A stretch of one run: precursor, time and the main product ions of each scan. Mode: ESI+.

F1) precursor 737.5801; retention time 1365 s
top (50-100%): 184.019. mid (5-20%): 185.063 597.539. low (0-5%): 80.932 86.049 104.092 124.970 185.996 537.569 549.323 605.495 661.442.

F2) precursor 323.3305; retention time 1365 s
top (50-100%): 56.920 69.021 71.020 81.022 82.991 85.092 95.099 97.052 123.031 305.244. high (20-50%): 55.031 59.004 66.919 111.141 137.156 207.108 227.056 267.132.

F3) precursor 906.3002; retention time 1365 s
top (50-100%): 81.018 142.087 184.140. high (20-50%): 114.052 355.156 359.199 590.227 693.546 694.681. mid (5-20%): 85.938 130.035 221.136 238.265 239.057 358.850 373.054 478.246 589.682.

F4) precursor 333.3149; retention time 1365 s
top (50-100%): 57.013 81.065 95.084 109.125 197.030 315.354. high (20-50%): 69.002 71.030 97.098 120.993 123.145 133.001 149.099 151.145 165.109 191.242 275.328 277.101.

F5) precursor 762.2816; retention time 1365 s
top (50-100%): 184.054. high (20-50%): 621.447. mid (5-20%): 490.006. low (0-5%): 83.047 86.117 124.922 185.056 266.203 301.092 356.858 383.234 419.016 482.660 490.322 493.045 534.225 744.144 744.670.

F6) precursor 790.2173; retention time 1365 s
top (50-100%): 230.173 231.277. high (20-50%): 184.113. mid (5-20%): 185.165 230.861. low (0-5%): 68.976 71.023 73.951 86.080 90.001 97.120 104.114 118.055 490.019 608.578.

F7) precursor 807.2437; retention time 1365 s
top (50-100%): 184.063. high (20-50%): 185.006. mid (5-20%): 186.066 230.262 231.223 791.236. low (0-5%): 87.033 104.086 124.969 723.600.

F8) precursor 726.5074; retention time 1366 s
top (50-100%): 184.080 543.529 667.511. high (20-50%): 147.006 521.483. mid (5-20%): 85.996 185.175 541.568 542.464 666.515. low (0-5%): 121.069 122.959 262.247 337.321 522.095 542.845 544.164 668.606.

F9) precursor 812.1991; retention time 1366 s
top (50-100%): 184.116. high (20-50%): 753.498. mid (5-20%): 86.123 94.998 146.852 185.024 450.259 499.022 534.146 629.447 693.437 752.433 754.591. low (0-5%): 104.127 469.285 502.728 570.688 756.081.

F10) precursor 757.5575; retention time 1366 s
top (50-100%): 184.051. mid (5-20%): 185.041 186.073. low (0-5%): 86.032 124.991 183.099 521.480 572.629 574.629 698.407.

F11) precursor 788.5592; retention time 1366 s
top (50-100%): 184.087 267.278 310.297. mid (5-20%): 71.006 81.085 86.093 95.080 788.571. low (0-5%): 83.054 97.103 123.111 184.856 266.153 266.906 292.285 315.231 504.027 647.520.

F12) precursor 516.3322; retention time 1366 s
top (50-100%): 327.278 355.262. mid (5-20%): 56.969 85.099 109.058 119.051 127.139 155.033 403.488 404.282 460.330 498.329. low (0-5%): 71.023 348.294 369.371 403.028 457.192 481.376.

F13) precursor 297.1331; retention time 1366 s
top (50-100%): 54.996 57.084 69.028 225.086 226.993. high (20-50%): 71.090 73.033 81.116 83.020 91.080 97.098 283.124. mid (5-20%): 93.050 95.025 111.107 133.037 226.184 281.149.

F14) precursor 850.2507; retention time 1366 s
top (50-100%): 184.140 230.209. high (20-50%): 305.900. mid (5-20%): 90.930 103.989 231.091 241.188 285.071 304.000 355.078 359.067 667.551 790.179. low (0-5%): 306.802 370.953 548.515 791.035 832.548.

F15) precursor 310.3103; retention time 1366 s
top (50-100%): 58.952 101.091. high (20-50%): 56.893 60.014 69.085 71.015 83.075 95.091 97.117 265.149. mid (5-20%): 55.053 81.026 86.081 109.042 111.002 120.996 122.982 292.166.

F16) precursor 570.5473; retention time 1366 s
top (50-100%): 514.435. high (20-50%): 458.367. mid (5-20%): 67.032 70.958 95.087 457.302 513.326. low (0-5%): 68.990 81.017 83.086 85.060 89.003 97.057 109.126 133.037 135.097 184.083 272.341.

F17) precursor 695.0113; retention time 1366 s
top (50-100%): 554.991. high (20-50%): 386.718 470.880 512.726 527.859 586.767 638.490. mid (5-20%): 358.713 443.797 513.084 514.732 522.129 553.878 554.641 581.364 587.082 636.948 637.648.

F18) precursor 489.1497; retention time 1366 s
top (50-100%): 105.092 377.245 411.081 433.253. high (20-50%): 123.064 321.083 418.853. mid (5-20%): 72.936 119.102 165.058 223.228 327.225 401.322 412.427 419.423 429.453 453.335 471.212.

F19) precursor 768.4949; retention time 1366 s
top (50-100%): 184.121. high (20-50%): 709.401. mid (5-20%): 86.060 162.938. low (0-5%): 124.948 147.011 185.020 547.290 547.610 585.336 644.590 750.672.

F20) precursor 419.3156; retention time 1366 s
top (50-100%): 56.974 85.102 149.004 149.965 151.027 171.129 172.157. high (20-50%): 57.968 69.082 71.981 83.048 85.951 94.950 109.041 121.129 365.154 403.493. mid (5-20%): 81.085.

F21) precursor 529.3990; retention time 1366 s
top (50-100%): 104.032 184.011. mid (5-20%): 473.348 511.440. low (0-5%): 60.001 86.060 102.100 258.013 346.419 417.299 452.395.

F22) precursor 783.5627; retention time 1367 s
top (50-100%): 184.083. high (20-50%): 185.015 186.027. low (0-5%): 87.105 104.109 124.980 187.046.

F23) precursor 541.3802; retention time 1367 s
top (50-100%): 429.299 485.359. mid (5-20%): 373.285. low (0-5%): 123.117 340.298 341.395.

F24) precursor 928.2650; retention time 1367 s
top (50-100%): 356.011 357.110 359.042. high (20-50%): 285.048 286.045 287.058 298.967 301.099 355.152 357.851 358.194 360.021 361.262. mid (5-20%): 225.048 300.127 360.882 362.085 373.160.

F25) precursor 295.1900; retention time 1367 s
top (50-100%): 225.030. high (20-50%): 91.044. mid (5-20%): 56.999 73.007 227.035. low (0-5%): 81.044 85.033 95.067 109.109 137.119 165.112 193.090 221.174 222.107 229.018 231.035 249.189 277.192.

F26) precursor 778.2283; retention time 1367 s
top (50-100%): 184.025. high (20-50%): 355.044. mid (5-20%): 86.063 142.044 146.979 223.057 285.048 299.037 359.056 370.956 428.813 429.233 470.909 513.010 545.055 593.900 595.503. low (0-5%): 73.034.

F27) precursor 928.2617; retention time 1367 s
top (50-100%): 286.961. high (20-50%): 355.156 356.173 357.077 357.947 358.902 359.868 360.820. mid (5-20%): 284.865 286.106 288.036 298.853 299.964 301.120 358.353 362.307 363.997 432.036.

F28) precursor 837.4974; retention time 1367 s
top (50-100%): 569.483 693.491 752.564. high (20-50%): 147.014 184.073 547.541. mid (5-20%): 86.120 752.150. low (0-5%): 129.119 150.987 185.039 397.170 465.114 577.548 654.527 694.255 778.734 791.460.

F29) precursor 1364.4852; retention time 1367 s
top (50-100%): 546.749 588.945 616.748. high (20-50%): 184.223 502.162 533.220 569.384 574.895 603.960 631.051 647.956 676.002 757.036 813.136 858.294 884.267 889.179 914.252.

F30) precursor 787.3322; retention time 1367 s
top (50-100%): 184.022. mid (5-20%): 86.076 185.187 266.245. low (0-5%): 80.986 95.122 124.931 150.963 248.198 258.199 283.166 309.082 575.352 604.494 663.444 728.335 759.199 770.539.

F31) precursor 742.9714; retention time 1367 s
top (50-100%): 184.056. high (20-50%): 619.446. mid (5-20%): 147.067 426.730 453.744 496.041 510.016 510.764 538.018 570.496 619.896. low (0-5%): 185.223 186.040 383.715 412.105 495.128 511.119 538.527.

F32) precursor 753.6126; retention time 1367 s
top (50-100%): 184.090. high (20-50%): 571.542. mid (5-20%): 86.099 146.983 549.503 570.569 695.513. low (0-5%): 87.111 125.005 147.990 148.975 185.057 547.530 548.502 569.474 694.481.

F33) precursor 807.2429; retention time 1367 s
top (50-100%): 184.067. high (20-50%): 549.447. mid (5-20%): 86.045 185.078 186.016 231.258. low (0-5%): 104.108 125.097 222.127 232.188 314.356 519.272 549.959 550.432 626.501 665.527 724.284 724.679.

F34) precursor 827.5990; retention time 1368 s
top (50-100%): 184.039 644.542. high (20-50%): 768.460. mid (5-20%): 86.023 147.011 184.973 550.461 622.512 643.644. low (0-5%): 71.059 104.074 125.096 246.097 403.351 439.316 441.249 549.398 767.468.

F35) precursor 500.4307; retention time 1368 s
top (50-100%): 74.058 314.359 444.226. mid (5-20%): 59.024 70.981 203.028 262.280 264.192 387.299 444.704 465.166. low (0-5%): 56.964 61.937 177.155 280.241 385.333 388.071 443.479.

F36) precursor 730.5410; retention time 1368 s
top (50-100%): 183.885. high (20-50%): 184.199. mid (5-20%): 87.006 468.347. low (0-5%): 95.077 97.047 98.040 100.003 104.903 126.128 450.312 502.338 520.364 547.516.

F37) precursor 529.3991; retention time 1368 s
top (50-100%): 104.122 184.063. high (20-50%): 105.097 185.134 512.414. mid (5-20%): 86.121 369.369. low (0-5%): 80.964 127.023 346.350 347.209 457.380 462.342 471.206 473.265 474.151 474.482 513.006.

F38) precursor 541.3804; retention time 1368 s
top (50-100%): 430.300 486.355. mid (5-20%): 242.846 374.260 429.239 483.265 485.344. low (0-5%): 101.104 184.008 258.988 270.970 318.244 340.389 341.392 342.348 373.113 429.725 507.476.

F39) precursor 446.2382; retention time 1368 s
top (50-100%): 99.006 359.955. high (20-50%): 72.968 91.023 359.006. mid (5-20%): 56.975 73.997 92.028 139.138 149.026 149.969 166.997 203.032 204.011 225.030 325.905 342.011 428.413.

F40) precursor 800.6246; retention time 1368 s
top (50-100%): 381.288. high (20-50%): 184.061 603.572. mid (5-20%): 265.270. low (0-5%): 81.048 95.082 97.115 109.003 121.127 135.127 185.041 247.218 380.827 617.618 663.592 800.636.

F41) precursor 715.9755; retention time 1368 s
top (50-100%): 384.769 426.860 468.780 510.971 578.911. high (20-50%): 356.733 399.673 441.761 483.853 514.699 542.906 564.783 606.036. mid (5-20%): 425.862 472.997 515.055 563.856 591.811.

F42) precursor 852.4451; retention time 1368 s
top (50-100%): 306.040 669.572. high (20-50%): 183.997 575.570 793.566. mid (5-20%): 104.012 146.912 647.477. low (0-5%): 95.088 123.069 124.944 355.042 361.188 443.291 489.461 548.126 583.536 669.171.

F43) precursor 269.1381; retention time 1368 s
top (50-100%): 99.097. high (20-50%): 54.956 56.937 100.000 158.154. mid (5-20%): 56.022 68.988 71.028 81.066 85.053 87.915 95.015 109.124 122.989 156.160 228.228 252.123. low (0-5%): 253.303.

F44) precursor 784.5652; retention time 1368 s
top (50-100%): 184.061. mid (5-20%): 185.065 186.076. low (0-5%): 86.074 125.028 187.016 601.472 643.544 725.546.

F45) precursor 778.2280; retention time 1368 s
top (50-100%): 184.081. mid (5-20%): 86.034 146.962 185.004 223.065 299.057 355.000 356.132 358.959 368.288 596.401 720.531. low (0-5%): 104.026 359.976 429.169 471.801 516.725 596.932.

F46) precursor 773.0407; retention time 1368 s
top (50-100%): 221.001 222.004 225.074 239.068 299.000 465.834 491.079. high (20-50%): 90.980 167.219 183.991 225.992 240.300 295.970 300.276 370.304 489.960 507.898 603.100.

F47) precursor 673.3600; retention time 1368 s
top (50-100%): 314.267. high (20-50%): 184.003 656.382. low (0-5%): 85.984 224.068 314.983 315.380 352.842 399.698 416.253 453.181 464.835 486.518 548.767 561.262 656.875.

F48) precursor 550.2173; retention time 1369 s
top (50-100%): 384.728. high (20-50%): 239.091 239.973 241.058 313.234 356.761 426.659 427.052 468.812. mid (5-20%): 221.041 222.010 223.123 301.139 356.013 372.049 385.212 497.314 510.911.

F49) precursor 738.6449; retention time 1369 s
top (50-100%): 184.011. high (20-50%): 185.029. mid (5-20%): 86.064 186.086. low (0-5%): 87.124 104.095 124.975 557.475 599.519 681.369 722.621 722.956.

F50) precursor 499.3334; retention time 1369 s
top (50-100%): 443.251. mid (5-20%): 387.206. low (0-5%): 102.119 104.061 124.083 146.949 165.103 184.080 186.132 201.094 202.066 245.837 260.023 285.151 331.186 446.331 481.276 481.843.

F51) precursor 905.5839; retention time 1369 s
top (50-100%): 267.089 310.205 339.292 540.494 626.522 627.378 628.461 664.335. high (20-50%): 94.981 112.141 147.151 203.102 286.869 579.544 627.762 628.804 728.620 805.502.

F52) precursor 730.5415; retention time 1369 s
top (50-100%): 184.147. high (20-50%): 184.980. mid (5-20%): 86.215 185.980. low (0-5%): 87.204 125.186 183.684.

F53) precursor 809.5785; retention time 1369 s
top (50-100%): 184.092. high (20-50%): 185.051. mid (5-20%): 86.055 186.058 549.535. low (0-5%): 71.002 368.343 540.388 541.486 551.458 604.533 626.625 665.611 724.534.

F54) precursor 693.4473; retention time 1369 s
top (50-100%): 146.938 569.507. high (20-50%): 184.067 547.564. mid (5-20%): 185.020. low (0-5%): 66.970 80.957 85.020 95.051 109.097 123.110 137.136 211.212 263.210 413.243 465.157.

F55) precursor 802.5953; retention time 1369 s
top (50-100%): 619.540. high (20-50%): 743.506. mid (5-20%): 86.091 146.912 183.979 381.396 382.336 383.308 597.553. low (0-5%): 70.984 81.100 95.050 311.293 439.163 489.228 604.585 605.665.

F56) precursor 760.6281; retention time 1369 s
top (50-100%): 184.067 577.643. high (20-50%): 701.644. mid (5-20%): 86.053 146.945 185.097. low (0-5%): 186.044 239.137 522.284 555.512.

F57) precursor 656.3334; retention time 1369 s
top (50-100%): 315.281. high (20-50%): 314.299. low (0-5%): 71.079 104.006 123.074 184.060 315.847 598.407 603.518.

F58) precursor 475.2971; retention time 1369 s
top (50-100%): 363.209. high (20-50%): 307.172. mid (5-20%): 251.021 419.292. low (0-5%): 56.909 72.988 83.031 95.032 109.082 119.021 123.125 134.951 149.133 362.703 415.353 439.254 440.465 457.380.

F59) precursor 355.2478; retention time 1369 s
top (50-100%): 73.006 91.040 284.969. high (20-50%): 56.968. mid (5-20%): 81.087 83.006 85.067 95.056 109.106 147.083 149.101 165.039 221.088 249.113 267.179 268.911 277.265. low (0-5%): 175.002.

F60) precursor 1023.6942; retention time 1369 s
top (50-100%): 162.063 264.224. high (20-50%): 520.556. mid (5-20%): 265.252 324.147 502.604 682.374. low (0-5%): 126.030 252.227 263.194 385.259 444.267 683.080 739.539 767.580 802.419 821.845 847.805.

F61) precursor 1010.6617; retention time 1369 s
top (50-100%): 250.235 506.501. high (20-50%): 488.544. mid (5-20%): 238.146 264.235 268.219 569.620. low (0-5%): 134.914 183.866 490.754 533.679 541.544 563.721 668.518 668.882 752.698 830.419 992.841.

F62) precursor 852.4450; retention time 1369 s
top (50-100%): 670.558. high (20-50%): 306.010 794.599. mid (5-20%): 86.089 104.103 146.972 184.139 306.934 569.523 576.721 648.596 669.580 670.996. low (0-5%): 401.727 547.320 575.509 576.303 752.546.

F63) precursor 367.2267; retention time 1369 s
top (50-100%): 197.076. high (20-50%): 56.981. mid (5-20%): 59.011 69.024 71.083 83.089 85.030 95.110 97.047 123.061 159.161 202.086 244.017 255.164 311.138 349.227. low (0-5%): 81.002 111.001.

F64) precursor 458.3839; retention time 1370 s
top (50-100%): 127.050 203.152 402.242. high (20-50%): 181.121 199.104 308.080. mid (5-20%): 56.967 70.912 88.045 109.106 111.060 120.947 125.103 139.130 153.118 164.963 315.174 345.265.

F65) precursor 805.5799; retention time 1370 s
top (50-100%): 184.064. mid (5-20%): 86.087 185.058 685.547 745.580. low (0-5%): 104.073 125.015 267.212 310.287 365.271 463.413 622.516 746.102 746.484.

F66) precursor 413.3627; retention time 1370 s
top (50-100%): 301.263. high (20-50%): 56.913 86.928 111.058 115.061 128.987. mid (5-20%): 71.084 81.015 85.072 101.093 108.936 119.157 123.141 147.022 151.147 171.010 189.019 357.350.

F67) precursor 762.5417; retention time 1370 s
top (50-100%): 184.024. high (20-50%): 621.608. mid (5-20%): 185.048 578.555 579.580 703.524. low (0-5%): 81.012 86.024 91.063 95.029 125.032 147.119 284.215 301.099 355.105 490.425 577.514 580.135.

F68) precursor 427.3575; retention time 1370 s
top (50-100%): 203.146. high (20-50%): 139.074 185.141. mid (5-20%): 57.007 71.092 121.141. low (0-5%): 69.056 81.093 93.061 95.134 111.131 149.031 157.086 167.080 203.807.

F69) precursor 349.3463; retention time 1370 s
top (50-100%): 56.921 161.038 171.048. high (20-50%): 54.944 68.928 71.093 83.056 105.071 109.053 133.170 135.113 147.096 209.198 224.082 228.826 251.998 294.240 333.145.

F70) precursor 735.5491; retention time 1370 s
top (50-100%): 184.092. high (20-50%): 185.082 186.061. mid (5-20%): 552.697 594.513 611.437. low (0-5%): 92.900 147.048 183.776 186.924 188.051 329.128 400.219 513.215 552.320 555.522 611.829 676.589.

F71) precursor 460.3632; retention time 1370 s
top (50-100%): 194.945. high (20-50%): 151.009. mid (5-20%): 56.945 149.012 159.010 160.029 167.035 221.102 225.120 226.841 239.075 300.926 384.390 443.363. low (0-5%): 73.031 299.029 405.343 415.355.

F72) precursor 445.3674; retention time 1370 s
top (50-100%): 203.149 359.000. high (20-50%): 73.015 91.088 139.055 149.020 204.153. mid (5-20%): 56.997 71.082 95.110 111.143 165.072 167.003 185.123 186.110 224.990 324.991 341.045.

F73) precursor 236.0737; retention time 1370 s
top (50-100%): 140.986 218.984. high (20-50%): 56.951 95.075 180.026. mid (5-20%): 55.955 58.023 58.969 76.878 104.076 105.102 133.082 178.968. low (0-5%): 44.919 88.998 135.067 159.042 218.116.

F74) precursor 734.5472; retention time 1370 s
top (50-100%): 184.139. high (20-50%): 185.037 185.967. mid (5-20%): 186.950. low (0-5%): 86.085 124.954 188.043 593.480.

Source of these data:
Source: Homo sapiens
Acquired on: Orbitrap Eclipse
Method: MS/MS in quadrupole linear ion trap
Material: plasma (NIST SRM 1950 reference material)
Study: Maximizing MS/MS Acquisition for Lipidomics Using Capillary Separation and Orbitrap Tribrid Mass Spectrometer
